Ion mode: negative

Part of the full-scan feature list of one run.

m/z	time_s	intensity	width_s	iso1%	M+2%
764.830	44	1.0e2	4	-	-
1296.649	44	9.9e1	8	-	-
1410.646	44	9.9e1	6	-	-
1138.737	44	9.8e1	5	-	-
874.824	44	9.6e1	4	-	-
1511.634	44	9.5e1	5	-	-
893.800	44	9.0e1	6	-	-
1154.717	44	8.9e1	5	-	-
1398.650	44	8.1e1	5	-	-
1509.628	44	8.1e1	5	-	-
1298.666	44	7.9e1	4	-	-
796.793	44	7.9e1	8	-	-
878.806	44	7.7e1	5	-	-
1040.729	44	7.6e1	7	-	-
402.917	45	1.1e3	7	38	43
304.916	45	6.7e2	8	-	-
502.922	45	4.2e2	5	41	-
501.924	45	3.4e2	5	-	-
808.774	45	2.4e2	7	-	-
564.833	45	2.3e2	5	-	-
1052.706	45	1.5e2	7	-	-
1394.654	45	1.3e2	5	-	-
694.794	45	1.2e2	5	-	-
938.730	45	1.2e2	6	-	-
1412.634	45	1.1e2	5	-	-
536.877	45	1.1e2	6	-	-
1182.664	45	9.6e1	5	56	68
1428.625	45	7.5e1	6	-	-
666.830	45	7.4e1	5	-	-
1170.695	45	6.9e1	5	-	-
1312.640	45	6.9e1	7	-	-
422.895	45	6.6e1	5	-	-
305.925	45	6.2e1	6	-	-
272.955	46	2.1e3	6	-	-
274.959	46	1.0e3	7	21	14
273.963	46	9.7e2	7	-	-
386.941	46	5.9e2	5	-	-
500.922	46	5.7e2	5	-	-
387.944	46	2.8e2	5	-	-
389.944	46	1.0e2	5	-	-
1010.743	46	7.3e1	5	-	-
289.942	47	3.4e2	8	-	-
290.941	47	3.0e2	8	-	-
1026.738	47	9.6e1	7	-	-
158.977	48	5.8e2	7	-	-
174.955	48	4.9e2	8	-	-
130.984	48	1.4e2	7	-	-
159.981	48	1.2e2	7	-	-
114.989	48	1.2e2	8	-	-
160.979	48	1.1e2	8	-	-
1286.661	48	6.7e1	6	-	-
355.091	51	1.3e2	5	-	-
565.049	53	2.4e2	12	-	-
606.072	54	1.9e2	4	-	-
343.998	54	1.6e2	4	-	-
347.009	54	8.8e1	3	-	-
404.106	55	6.6e2	4	-	-
341.110	55	5.5e2	3	-	-
566.157	55	1.8e2	5	-	-
275.022	56	4.6e2	4	-	-
647.103	56	3.5e2	3	-	-
133.297	56	2.8e2	4	-	-
603.013	56	2.0e2	6	-	-
528.044	56	1.9e2	3	-	-
133.200	56	1.8e2	4	-	-
274.026	56	1.6e2	4	-	-
667.068	56	8.1e1	4	-	-
115.001	57	5.7e2	16	10	-
289.011	57	2.7e2	11	19	-
134.020	57	1.2e2	8	-	-
306.078	58	1.2e2	5	-	-
304.980	59	2.2e2	14	-	-
394.918	60	1.2e2	14	-	-
212.905	61	7.3e1	15	-	-
214.907	62	1.1e2	12	-	-
322.959	63	1.9e2	15	-	-
324.955	63	8.5e1	15	-	-
262.931	64	6.9e1	12	-	-
216.905	65	1.5e2	11	-	-
213.908	65	1.0e2	10	-	-
392.920	65	9.3e1	15	-	-
215.907	66	8.4e1	16	-	-
388.920	66	8.0e1	15	-	-
218.907	66	7.2e1	15	-	-
214.904	67	1.0e2	13	-	-
392.916	67	8.4e1	7	-	-
210.907	68	9.6e1	16	-	-
391.918	68	8.1e1	14	-	-
315.904	69	1.0e2	12	-	-
380.965	69	6.9e1	7	-	-
362.986	69	6.4e1	5	-	-
312.906	70	9.3e1	9	-	-
306.080	86	9.8e1	5	-	-
540.057	87	1.0e2	6	-	-
551.015	87	9.5e1	6	-	-
510.930	88	2.1e2	4	-	-
320.904	88	2.0e2	6	-	-
563.845	88	1.0e2	5	-	-
564.851	88	8.9e1	6	-	-
334.961	88	7.9e1	8	-	-
681.906	88	6.3e1	5	-	-
191.019	89	5.4e2	7	9	-
318.902	89	4.4e2	5	-	-
111.008	89	4.0e2	7	8	-
438.969	89	4.0e2	5	-	-
316.902	89	3.4e2	5	-	-
315.901	89	2.8e2	5	-	-
435.960	89	2.7e2	6	37	-
312.902	89	2.6e2	6	-	-
317.904	89	2.2e2	6	-	-
314.901	89	2.0e2	5	-	-
440.967	89	1.7e2	5	17	-
683.907	89	1.6e2	6	38	-
508.930	89	1.5e2	4	-	-
507.931	89	1.4e2	5	-	-
162.894	89	1.1e2	51	-	-
686.918	89	1.0e2	8	-	-
504.930	89	1.0e2	4	-	-
512.926	89	9.9e1	5	-	-
420.987	89	8.9e1	7	-	-
562.843	89	8.6e1	6	-	-
560.848	89	7.7e1	5	-	-
568.850	89	7.6e1	6	-	-
129.019	89	7.4e1	8	-	-
159.894	89	7.4e1	72	-	-
431.968	89	7.1e1	5	-	-
257.983	89	6.4e1	6	-	-
436.044	90	8.8e1	5	-	-
160.893	90	6.7e1	109	-	-
368.996	94	9.3e1	11	-	-
384.975	96	1.0e2	10	-	-
115.003	97	3.2e2	11	8	2
690.890	97	9.0e1	13	30	81
288.934	97	7.3e1	10	-	-
402.946	98	4.4e2	12	19	50
515.950	98	3.4e2	10	21	-
231.014	98	9.5e1	6	-	-
257.895	98	8.3e1	7	-	-
400.947	98	7.2e1	12	-	-
258.895	98	7.1e1	9	-	-
286.935	99	1.5e2	12	-	-
260.895	99	9.5e1	10	-	-
445.945	99	9.0e1	12	-	-
254.896	99	6.9e1	10	-	-
571.871	99	6.2e1	11	-	-
1075.328	106	8.0e1	4	-	-
927.288	108	2.2e2	5	-	-
1208.376	109	1.4e2	4	-	-
117.019	111	1.4e2	5	-	-
1339.404	111	1.2e2	6	-	-
611.148	111	1.1e2	6	-	-
513.149	112	1.5e2	6	-	-
1340.428	112	9.0e1	6	-	-
1353.431	114	6.3e1	6	-	-
645.182	116	1.1e2	10	-	-
1059.334	117	2.6e2	5	53	-
645.191	117	7.8e1	14	-	-
130.087	120	8.7e1	4	-	-
685.193	120	7.0e1	9	-	-
1191.379	122	3.5e2	4	50	-
487.109	123	7.1e1	6	21	-
1323.422	124	1.7e2	4	57	-
355.108	128	2.0e2	7	-	-
340.125	129	9.4e1	3	-	-
500.143	133	9.0e2	5	24	-
284.124	137	9.3e1	8	-	-
279.980	141	8.7e1	4	-	-
224.056	142	4.4e2	5	-	-
162.896	146	7.8e1	13	-	-
309.066	149	1.4e2	3	-	-
164.071	151	1.7e2	4	-	-
459.037	151	1.4e2	5	-	-
338.086	152	1.1e3	3	-	-
463.049	152	5.6e2	5	-	-
479.043	152	5.3e2	5	31	-
176.036	152	8.9e1	3	-	-
465.048	152	7.8e1	5	-	-
461.034	152	7.1e1	6	-	-
477.030	153	6.1e2	7	30	-
167.034	156	7.0e1	3	-	-
315.074	157	3.2e2	4	-	-
322.094	158	2.4e2	4	-	-
484.150	162	2.0e2	4	-	-
338.091	162	1.9e2	7	21	-
353.099	169	5.0e2	3	-	-
359.102	169	2.1e2	4	-	-
461.135	172	7.1e1	5	-	-
728.201	174	1.4e2	5	-	-
323.098	179	7.1e1	4	-	-
625.293	182	7.4e1	5	-	-
323.135	186	5.3e2	3	-	-
627.054	189	3.2e2	6	-	-
429.972	189	1.6e2	5	-	-
342.999	189	7.8e1	5	-	-
388.990	189	6.8e1	4	-	-
286.068	190	6.6e2	4	-	-
203.082	190	3.4e2	4	-	-
749.169	190	3.0e2	5	-	-
152.012	190	9.0e1	4	-	-
153.021	190	7.9e1	4	-	-
343.069	195	3.2e2	3	-	-
371.100	200	1.0e2	6	-	-
447.053	202	1.7e3	4	26	17
286.067	203	8.8e2	4	-	-
412.946	203	3.7e2	3	-	-
641.071	203	3.0e2	4	-	-
299.081	203	2.7e2	4	-	-
137.023	203	2.5e2	4	-	-
628.057	203	2.5e2	6	-	-
409.945	203	2.2e2	3	-	-
406.945	203	1.9e2	4	-	-
383.980	203	1.0e2	5	-	-
385.118	204	2.3e2	3	-	-
537.199	204	2.1e2	6	-	-
342.993	204	9.9e1	4	-	-
386.991	204	9.3e1	4	-	-
191.034	210	1.5e2	3	-	-
347.128	213	2.9e2	4	-	-
285.126	213	1.9e2	5	-	-
303.139	213	1.1e2	4	-	-
901.267	214	1.2e2	6	-	-
371.102	217	1.2e2	4	-	-
683.258	218	5.3e2	3	-	-
521.202	218	2.5e2	3	-	-
739.212	223	2.4e4	4	39	8
841.143	223	7.8e2	4	-	-
885.108	223	4.4e2	4	-	-
843.143	223	3.8e2	4	-	-
883.106	223	3.7e2	4	79	-
839.145	223	2.3e2	4	-	-
879.111	223	2.2e2	4	-	-
743.225	223	1.5e2	6	-	-
867.097	223	1.3e2	5	-	-
840.138	223	9.3e1	4	-	-
371.102	224	1.1e2	4	-	-
385.116	227	6.5e2	7	-	-
355.105	227	1.0e2	4	-	-
301.120	228	6.5e1	6	-	-
463.174	229	7.9e2	3	23	-
283.109	229	1.1e2	5	-	-
431.194	230	9.9e2	3	25	-
468.153	230	9.0e2	3	-	-
514.175	230	6.3e1	8	-	-
433.209	231	2.3e2	4	-	-
477.192	231	1.2e2	6	-	-
231.070	233	3.7e2	5	-	-
591.270	235	8.2e1	7	-	-
385.115	236	7.3e2	3	-	-
223.062	236	1.9e2	4	-	-
681.243	238	5.2e2	6	34	-
609.149	238	4.3e2	5	-	-
519.189	238	2.3e2	3	31	-
667.194	238	2.0e2	6	-	-
431.190	239	2.2e3	5	-	-
385.186	239	1.3e3	3	-	-
432.201	239	7.0e2	6	37	-
487.114	239	4.1e2	4	-	-
531.082	239	3.9e2	4	-	-
530.088	239	2.3e2	5	-	-
387.200	239	1.2e2	4	-	-
339.115	240	3.0e2	3	-	-
307.086	240	1.4e2	4	-	-
355.112	240	8.6e1	6	-	-
879.334	241	1.6e2	6	-	-
755.208	245	5.3e2	6	39	-
484.208	245	1.4e2	4	-	-
551.181	246	1.5e2	7	-	-
433.210	247	8.8e2	4	26	-
530.101	247	9.6e1	6	-	-
369.088	247	8.8e1	10	-	-
527.098	247	7.7e1	7	-	-
172.098	248	1.2e2	4	-	-
667.190	248	7.1e1	6	-	-
209.045	249	2.4e2	4	-	-
133.014	249	1.4e2	4	-	-
387.204	250	1.8e2	4	-	-
513.208	250	1.0e2	3	-	-
301.119	251	7.2e2	3	-	-
283.109	251	3.1e2	3	-	-
591.268	253	1.3e3	4	-	-
635.258	253	3.7e2	4	-	-
470.016	253	1.3e2	3	-	-
467.996	253	1.2e2	3	-	-
901.266	253	7.0e1	8	-	-
915.285	254	2.8e3	3	-	-
1187.323	254	1.3e3	3	59	-
323.101	254	4.2e2	4	-	-
235.119	254	3.8e2	4	-	-
262.073	254	1.8e2	5	-	-
337.045	254	1.4e2	4	-	-
485.160	254	6.9e1	5	-	-
593.155	255	1.6e4	4	18	2
322.095	255	6.3e2	5	-	-
695.082	255	2.6e2	4	-	-
739.050	255	2.4e2	4	-	-
741.072	255	2.4e2	4	-	-
737.052	255	2.1e2	5	-	-
736.050	255	1.6e2	5	-	-
733.049	255	1.4e2	4	-	-
735.056	255	1.0e2	4	-	-
739.213	260	1.6e3	4	39	12
475.174	261	1.0e3	3	-	-
385.187	261	8.5e2	4	-	-
431.193	261	8.1e2	4	25	-
487.115	261	2.6e2	4	26	55
531.089	261	2.5e2	4	-	-
822.326	263	8.7e1	5	-	-
813.327	266	2.4e2	4	54	-
727.209	266	9.9e1	3	-	-
535.105	266	8.7e1	12	-	-
797.324	267	1.8e2	4	-	-
165.020	267	9.3e1	4	-	-
121.029	267	9.1e1	3	-	-
466.201	269	1.1e2	4	-	-
739.211	271	4.1e2	5	-	-
487.116	271	3.6e2	4	-	-
533.092	271	2.7e2	3	-	-
489.111	271	1.5e2	6	-	-
736.270	272	1.9e2	4	-	-
257.131	272	9.7e1	6	-	-
734.253	272	7.6e1	10	-	-
811.304	273	1.1e2	7	-	-
577.160	276	2.5e4	4	32	-
725.079	276	6.2e2	5	-	-
722.058	276	3.5e2	3	-	-
717.056	276	3.1e2	4	-	-
719.061	276	2.5e2	3	-	-
677.088	276	2.1e2	4	-	-
676.085	276	1.8e2	4	-	-
1049.358	277	6.8e2	4	-	-
633.282	277	5.6e2	4	35	-
897.298	277	2.3e2	4	-	-
575.272	277	1.2e2	4	-	-
677.264	277	8.9e1	9	-	-
907.322	277	8.5e1	4	-	-
559.075	277	8.5e1	4	-	-
640.165	277	6.9e1	5	-	-
427.199	278	5.9e2	4	-	-
709.166	282	2.7e2	6	-	-
717.283	284	1.5e2	8	48	24
429.217	284	1.2e2	10	30	-
595.208	286	8.1e1	6	-	-
631.018	286	6.8e1	5	-	-
389.126	287	5.8e2	4	-	-
496.213	290	1.6e2	5	-	-
429.215	290	9.7e1	6	-	-
505.139	291	7.7e2	5	29	-
813.291	291	2.2e2	3	-	-
509.960	291	6.5e1	7	-	-
679.155	292	2.3e3	4	34	11
677.139	292	1.5e3	4	36	-
735.076	292	1.5e3	4	36	50
340.080	292	1.1e3	4	-	-
1075.159	292	9.4e2	4	49	60
224.069	292	8.3e2	4	-	-
807.039	292	8.0e2	4	-	-
732.068	292	7.8e2	4	72	22
223.527	292	6.7e2	5	-	-
649.180	292	6.1e2	5	33	-
801.039	292	3.9e2	4	-	-
439.002	292	3.3e2	5	-	-
728.074	292	2.5e2	4	-	-
729.220	292	1.9e2	5	-	-
115.003	292	1.5e2	4	-	-
1074.157	292	1.3e2	3	-	-
239.062	292	1.3e2	3	-	-
484.969	292	1.1e2	7	-	-
222.055	292	1.1e2	8	-	-
427.107	292	1.0e2	4	-	-
731.066	292	9.5e1	6	-	-
309.107	292	9.3e1	3	-	-
512.964	292	8.7e1	7	-	-
1203.042	292	8.5e1	6	-	-
208.039	292	8.4e1	4	-	-
338.069	292	8.2e1	3	-	-
891.081	292	7.4e1	4	-	-
695.148	292	6.8e1	7	-	-
193.051	292	6.4e1	5	-	-
807.314	293	2.2e3	4	46	18
1147.398	293	5.8e2	4	69	31
684.238	293	1.8e2	6	-	-
441.003	293	1.3e2	7	-	-
802.031	293	1.1e2	9	-	-
533.171	293	8.1e1	12	-	-
481.965	293	8.0e1	8	-	-
823.308	294	3.6e2	5	53	21
811.280	294	2.7e2	6	-	-
640.259	294	6.8e1	3	-	-
672.243	294	6.5e1	10	-	-
631.243	295	1.4e2	3	-	-
763.313	295	9.5e1	8	67	-
339.071	296	1.4e3	7	-	-
971.328	296	1.5e2	4	-	-
867.199	296	1.4e2	7	44	-
1133.084	296	8.0e1	8	-	-
133.011	297	5.5e2	4	-	-
223.430	297	2.1e2	4	-	-
533.177	297	7.5e1	5	-	-
673.235	298	9.4e1	4	-	-
705.265	299	2.8e2	6	45	-
